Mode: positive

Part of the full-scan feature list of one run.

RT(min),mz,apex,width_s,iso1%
0.08,274.968,4.9e3,8,-
0.08,291.964,3.3e3,3,-
0.09,232.927,6.4e3,3,-
0.09,237.074,3.1e3,2,-
0.09,282.910,2.6e3,4,-
0.10,232.930,6.6e3,3,-
0.10,255.003,4.5e3,6,-
0.10,216.086,2.6e3,2,-
0.11,218.151,1.1e4,3,-
0.12,291.968,3.4e3,4,-
0.13,220.166,3.1e3,3,-
0.13,271.916,3.7e3,4,-
0.13,260.925,2.1e3,10,-
0.14,307.907,2.2e3,3,-
0.15,177.950,3.4e3,12,-
0.15,195.960,4.1e3,15,-
0.15,291.964,3.4e3,4,-
0.16,258.979,2.6e3,3,-
0.19,278.939,2.2e3,9,-
0.19,258.982,2.2e3,2,-
0.19,255.000,4.1e3,7,-
0.21,218.154,1.2e4,14,14
0.21,291.968,3.6e3,2,-
0.21,230.893,3.3e3,5,-
0.21,263.932,2.6e3,5,-
0.22,272.936,4.7e3,11,-
0.22,258.979,2.4e3,4,-
0.23,282.910,3.0e3,9,-
0.23,260.928,2.2e3,2,-
0.24,220.169,3.2e3,3,-
0.25,239.966,4.1e3,2,-
0.26,156.990,6.5e3,1,-
0.26,271.916,5.8e3,8,-
0.26,230.889,4.7e3,11,-
0.26,100.956,4.0e3,2,-
0.26,357.080,3.4e3,5,-
0.26,115.964,3.4e3,2,-
0.26,216.086,2.6e3,9,-
0.27,322.140,1.4e4,2,-
0.27,301.115,1.4e4,2,-
0.27,303.112,1.1e4,1,18
0.27,257.128,1.0e4,2,-
0.27,98.962,1.0e4,2,-
0.27,299.116,7.9e3,2,-
0.27,324.136,5.3e3,1,-
0.27,309.143,2.2e3,2,-
0.27,293.122,2.9e3,3,-
0.28,255.000,4.2e3,2,-
0.29,230.893,3.6e3,2,-
0.29,208.087,5.9e3,2,-
0.29,210.086,2.5e3,2,-
0.30,215.225,2.2e3,2,-
0.30,204.048,1.1e4,2,-
0.30,275.987,7.0e3,3,-
0.30,126.998,3.9e3,1,-
0.30,168.025,3.4e3,2,-
0.30,245.237,3.3e3,2,-
0.30,247.955,2.6e3,2,-
0.30,306.995,2.1e3,1,-
0.31,146.030,1.8e4,2,-
0.31,151.036,1.7e4,2,-
0.31,239.969,1.5e4,2,-
0.31,82.014,1.4e4,2,-
0.31,262.010,1.2e4,1,-
0.31,302.039,1.1e4,1,-
0.31,198.942,1.1e4,2,23
0.31,100.548,8.0e3,2,-
0.31,274.968,8.0e3,6,-
0.31,145.008,7.1e3,1,-
0.31,341.103,6.1e3,1,-
0.31,186.037,5.5e3,2,-
0.31,216.953,4.9e3,3,-
0.31,323.094,4.9e3,2,-
0.31,168.566,3.7e3,2,-
0.31,164.068,3.4e3,2,-
0.31,177.572,3.3e3,2,-
0.31,300.079,3.3e3,2,-
0.31,159.559,2.6e3,2,-
0.31,153.034,2.4e3,1,-
0.31,126.102,1.6e4,2,6
0.31,342.103,5.5e3,1,-
0.31,73.531,2.7e3,2,-
0.32,84.080,1.1e4,2,-
0.32,420.972,1.4e4,1,-
0.32,488.961,3.9e3,1,-
0.32,422.971,2.4e3,2,-
0.32,356.909,2.1e3,1,-
0.33,562.966,1.6e4,1,-
0.33,456.846,1.1e4,1,16
0.33,472.824,9.0e3,2,-
0.33,440.871,8.6e3,1,-
0.33,226.952,8.3e3,1,-
0.33,327.054,7.8e3,1,-
0.33,158.965,7.4e3,2,-
0.33,322.869,7.4e3,1,-
0.33,540.813,7.4e3,1,-
0.33,646.930,6.0e3,2,-
0.33,200.042,5.9e3,1,-
0.33,361.001,5.8e3,1,-
0.33,436.946,5.3e3,1,-
0.33,676.787,4.7e3,1,-
0.33,376.976,4.4e3,2,-
0.33,592.825,4.3e3,1,-
0.33,178.059,3.3e3,2,-
0.33,205.156,2.3e3,2,-
0.33,782.739,1.7e4,1,-
0.33,766.767,1.6e4,1,-
0.33,530.854,1.6e4,1,-
0.33,124.923,1.6e4,1,-
0.33,428.822,1.5e4,1,-
0.33,412.851,1.5e4,1,-
0.33,682.804,1.4e4,1,-
0.33,292.847,1.3e4,1,-
0.33,326.889,1.2e4,1,-
0.33,798.715,1.2e4,1,-
0.33,866.702,1.1e4,1,-
0.33,378.903,1.1e4,1,-
0.33,730.724,1.1e4,1,-
0.33,387.009,1.1e4,1,-
0.33,188.175,9.8e3,2,-
0.33,648.764,8.1e3,1,-
0.33,106.950,7.1e3,1,-
0.33,464.867,6.0e3,1,-
0.33,371.034,4.8e3,1,-
0.33,189.160,4.1e3,1,-
0.33,596.916,3.6e3,1,-
0.33,171.150,3.3e3,2,-
0.33,582.869,2.6e3,1,-
0.34,197.101,3.9e3,2,-
0.34,212.853,1.6e4,1,-
0.34,196.878,1.5e4,2,-
0.34,203.933,1.2e4,1,-
0.34,213.077,1.1e4,2,-
0.34,153.949,3.3e3,1,-
0.34,179.093,2.5e3,2,-
0.35,280.095,8.9e3,2,-
0.35,180.904,7.9e3,1,-
0.35,392.952,3.8e3,1,-
0.35,229.982,3.2e3,1,-
0.35,158.093,1.6e4,1,-
0.35,495.933,1.6e4,1,11
0.35,290.149,1.5e4,2,-
0.35,110.071,1.4e4,1,-
0.35,137.071,1.3e4,2,-
0.35,369.031,1.2e4,1,-
0.35,479.959,1.2e4,1,-
0.35,399.146,1.0e4,1,18
0.35,169.059,9.1e3,1,-
0.35,353.055,7.4e3,1,-
0.35,151.048,6.4e3,1,-
0.35,162.957,6.3e3,1,-
0.35,305.920,6.1e3,1,-
0.35,189.137,5.3e3,1,-
0.35,321.894,5.1e3,1,-
0.35,164.009,4.5e3,1,-
0.35,452.920,3.7e3,2,-
0.35,516.027,3.6e3,1,-
0.35,157.109,3.1e3,2,-
0.35,398.035,2.7e3,2,-
0.35,301.188,2.5e3,1,-
0.35,289.948,2.1e3,2,-
0.35,120.966,2.1e3,2,-
0.36,241.032,8.2e3,2,-
0.36,320.977,7.8e3,2,-
0.36,414.003,6.7e3,2,-
0.36,451.993,6.4e3,1,-
0.36,124.999,6.1e3,1,-
0.36,304.162,5.7e3,2,-
0.36,483.948,4.6e3,1,-
0.36,336.951,4.5e3,2,-
0.36,305.002,4.1e3,3,-
0.36,420.019,4.0e3,1,-
0.36,204.998,4.0e3,1,-
0.36,402.966,3.4e3,2,-
0.36,333.184,3.3e3,1,-
0.36,268.982,2.8e3,3,-
0.36,306.063,2.7e3,1,-
0.36,446.904,2.3e3,2,-
0.36,159.078,1.8e4,1,-
0.36,102.056,1.0e4,2,-
0.36,362.013,8.5e3,3,-
0.36,340.023,7.9e3,2,-
0.36,549.058,7.4e3,2,14
0.36,284.081,7.0e3,1,-
0.36,253.007,6.5e3,2,-
0.36,409.002,4.9e3,1,-
0.36,290.145,4.8e3,3,-
0.36,533.081,4.4e3,2,-
0.36,371.993,3.6e3,2,-
0.36,565.026,3.4e3,2,-
0.36,356.019,3.0e3,2,-
0.36,441.853,2.4e3,2,-
0.36,103.039,2.2e3,2,-
0.36,306.939,2.2e3,2,-
0.37,324.052,8.9e3,2,-
0.37,334.037,8.9e3,2,-
0.37,360.067,4.1e3,3,-
0.37,419.864,2.4e3,1,-
0.37,114.066,1.1e4,2,-
0.37,129.065,6.5e3,2,-
0.37,262.103,4.2e3,2,-
0.37,113.000,4.1e3,2,-
0.37,381.965,3.9e3,3,-
0.37,612.051,3.4e3,1,-
0.37,261.104,3.3e3,2,-
0.37,652.235,2.7e3,1,-
0.37,235.021,2.3e3,3,-
0.37,80.973,2.2e3,2,-
0.38,427.310,1.5e4,1,-
0.38,503.008,7.3e3,2,-
0.38,471.062,6.7e3,1,-
0.38,641.104,6.1e3,2,-
0.38,352.065,5.5e3,2,-
0.38,332.096,4.7e3,2,-
0.38,370.076,4.0e3,3,-
0.38,663.097,4.0e3,2,-
0.38,300.057,3.7e3,3,-
0.38,814.289,3.3e3,2,-
0.38,138.055,3.2e3,2,-
0.38,509.018,3.1e3,1,-
0.38,825.150,2.6e3,1,-
0.38,590.060,2.5e3,2,-
0.38,414.978,2.2e3,3,-
0.38,487.033,1.2e4,3,16
0.38,264.121,1.2e4,2,-
0.38,308.093,9.4e3,2,-
0.38,369.252,6.8e3,2,-
0.38,563.022,5.5e3,2,14
0.38,295.998,4.3e3,2,-
0.38,803.157,4.2e3,2,-
0.38,317.196,3.7e3,2,-
0.38,473.125,2.7e3,2,-
0.38,585.003,2.3e3,2,-
0.38,177.007,2.3e3,5,-
0.39,230.097,1.0e4,1,-
0.39,263.018,9.9e3,3,-
0.39,851.274,5.3e3,2,34
0.39,363.190,5.1e3,1,-
0.39,867.242,4.6e3,2,-
0.39,311.969,4.5e3,6,-
0.39,344.087,4.5e3,3,-
0.39,353.094,4.5e3,6,-
0.39,329.194,4.3e3,2,-
0.39,403.088,4.2e3,2,-
0.39,447.167,3.5e3,1,-
0.39,345.214,3.2e3,2,-
0.39,282.119,2.9e3,2,-
0.39,360.225,2.7e3,1,-
0.40,112.050,1.6e4,2,-
0.40,327.070,1.2e4,2,-
0.40,346.041,8.7e3,4,-
0.40,361.186,7.9e3,2,-
0.40,170.075,6.8e3,1,-
0.40,246.090,6.3e3,3,-
0.40,238.039,6.3e3,3,-
0.40,385.131,6.2e3,2,-
0.40,272.173,5.8e3,2,-
0.40,228.081,5.7e3,1,-
0.40,277.103,5.6e3,2,-
0.40,314.086,5.6e3,2,-
0.40,212.092,4.9e3,1,-
0.40,330.060,4.8e3,2,-
0.40,88.021,4.2e3,2,-
0.40,293.948,4.0e3,3,-
0.40,194.050,3.4e3,2,-
0.40,343.209,3.0e3,1,-
0.40,484.283,3.0e3,2,-
0.40,443.194,2.8e3,2,-
0.40,386.242,2.6e3,2,-
0.40,441.112,2.5e3,2,-
0.40,499.121,2.5e3,1,-
0.40,384.000,2.4e3,2,-
0.40,409.943,2.4e3,5,-
0.40,542.372,2.2e3,1,-
0.40,125.071,2.2e3,1,-
0.40,405.211,1.2e4,1,-
0.40,176.038,1.1e4,3,-
0.40,172.134,7.4e3,1,-
0.40,385.136,4.7e3,3,-
0.40,306.132,4.4e3,2,-
0.40,234.908,3.6e3,5,-
0.40,515.151,2.3e3,2,33
0.41,204.380,8.8e3,1,-
0.41,145.050,8.5e3,2,-
0.41,275.936,5.7e3,5,-
0.41,179.991,3.7e3,10,-
0.41,192.033,3.6e3,2,-
0.41,147.077,2.5e3,5,-
0.41,193.931,7.3e3,7,-
0.41,161.982,5.7e3,8,-
0.41,316.997,5.4e3,6,-
0.41,223.965,4.1e3,10,-
0.41,207.986,3.4e3,8,21
0.41,172.957,2.8e3,3,-
0.42,202.039,2.5e3,2,-
0.42,254.011,2.1e3,2,-
0.42,203.053,1.7e4,4,-
0.42,130.527,3.0e3,5,-
0.42,233.915,2.6e3,8,-
0.43,218.983,9.7e3,6,-
0.43,204.998,7.0e3,7,-
0.43,218.154,3.6e3,7,15
0.43,163.973,2.7e3,4,-
0.44,170.034,2.6e3,5,-
0.44,112.007,2.8e3,6,-
0.45,139.532,2.8e3,9,-
0.46,236.999,3.8e3,2,-
0.47,169.044,2.7e3,4,-
0.47,172.977,3.2e3,3,-
0.47,630.074,2.2e3,5,26
0.48,232.013,7.0e3,3,-
0.48,270.952,4.9e3,4,-
0.48,646.043,6.5e3,6,17
0.48,156.042,4.5e3,7,-
0.48,169.048,3.0e3,2,-
0.48,112.978,2.5e3,7,-
0.48,307.918,2.2e3,6,-
0.49,123.040,5.4e3,6,-
0.49,266.892,2.6e3,7,-
0.50,223.008,3.9e3,5,-
0.50,255.945,3.3e3,6,-
0.50,257.979,2.8e3,5,-
0.50,245.045,2.5e3,5,-
0.51,214.918,8.6e3,6,-
0.52,203.038,8.4e3,2,-
0.52,187.056,6.2e3,5,-
0.52,146.029,4.2e3,3,-
0.52,108.536,2.3e3,6,-
0.52,173.002,2.3e3,2,-
0.52,192.031,2.2e3,3,-
0.52,141.002,1.5e4,1,-
0.52,88.023,7.8e3,1,-
0.52,280.100,6.9e3,1,-
0.52,151.036,5.8e3,2,-
0.53,159.969,9.3e3,7,-
0.53,255.003,4.1e3,4,-
0.53,188.129,3.3e3,4,-
0.53,182.986,2.7e3,7,-
0.53,145.001,2.5e3,6,-
0.53,202.038,6.1e3,2,-
0.53,258.946,3.8e3,2,-
0.53,653.103,2.9e3,2,-
0.54,282.050,1.7e4,2,-
0.54,334.126,2.4e3,1,-
0.54,434.115,2.3e3,3,47
0.54,113.034,1.6e4,1,-
0.54,327.065,1.3e4,2,-
0.54,186.114,1.2e4,1,-
0.54,324.059,7.8e3,2,-
0.54,515.146,7.6e3,2,41
0.54,362.009,6.1e3,4,-
0.54,596.172,5.6e3,2,53
0.54,361.184,5.1e3,2,-
0.54,371.113,5.0e3,1,-
0.54,172.133,4.3e3,1,-
0.54,368.989,3.9e3,2,-
0.54,263.012,2.6e3,3,-
0.54,210.020,2.6e3,1,-
0.55,124.040,8.8e3,1,-
0.55,192.159,5.7e3,2,-
0.55,277.032,5.2e3,3,-
0.55,226.961,1.4e4,3,-
0.55,152.003,1.4e4,2,-
0.55,201.007,1.3e4,2,-
0.55,234.028,1.1e4,3,-
0.55,110.975,9.3e3,2,-
0.55,309.049,9.2e3,2,-
0.55,139.018,8.7e3,8,-
0.55,136.024,8.6e3,2,-
0.55,154.990,7.5e3,161,-
0.55,393.001,6.0e3,3,14
0.55,365.007,4.1e3,2,-
0.55,459.011,3.5e3,2,-
0.55,262.070,3.2e3,2,-
0.55,354.942,2.9e3,3,-
0.55,408.975,2.9e3,2,-
0.55,249.046,2.7e3,3,-
0.55,244.971,2.6e3,2,-
0.55,395.031,2.3e3,2,-
0.55,211.037,2.2e3,2,-
0.56,346.997,1.7e4,3,-
0.56,170.012,1.7e4,2,-
0.56,110.009,1.4e4,10,-
0.56,278.054,1.2e4,2,-
0.56,247.057,1.1e4,2,-
0.56,241.000,1.0e4,2,-
0.56,206.035,7.1e3,2,-
0.56,154.035,5.0e3,2,-
0.56,377.024,4.2e3,3,24
0.56,229.049,3.8e3,3,-
0.56,374.203,3.8e3,2,22
0.56,297.014,3.4e3,2,-
0.56,290.135,3.2e3,2,-
0.56,316.992,3.0e3,3,-
0.56,252.991,2.8e3,2,-
0.56,353.013,2.7e3,2,-
0.56,183.006,2.6e3,2,-
0.56,167.510,5.6e3,3,-
0.56,158.505,5.2e3,3,-
0.56,320.982,3.3e3,3,-
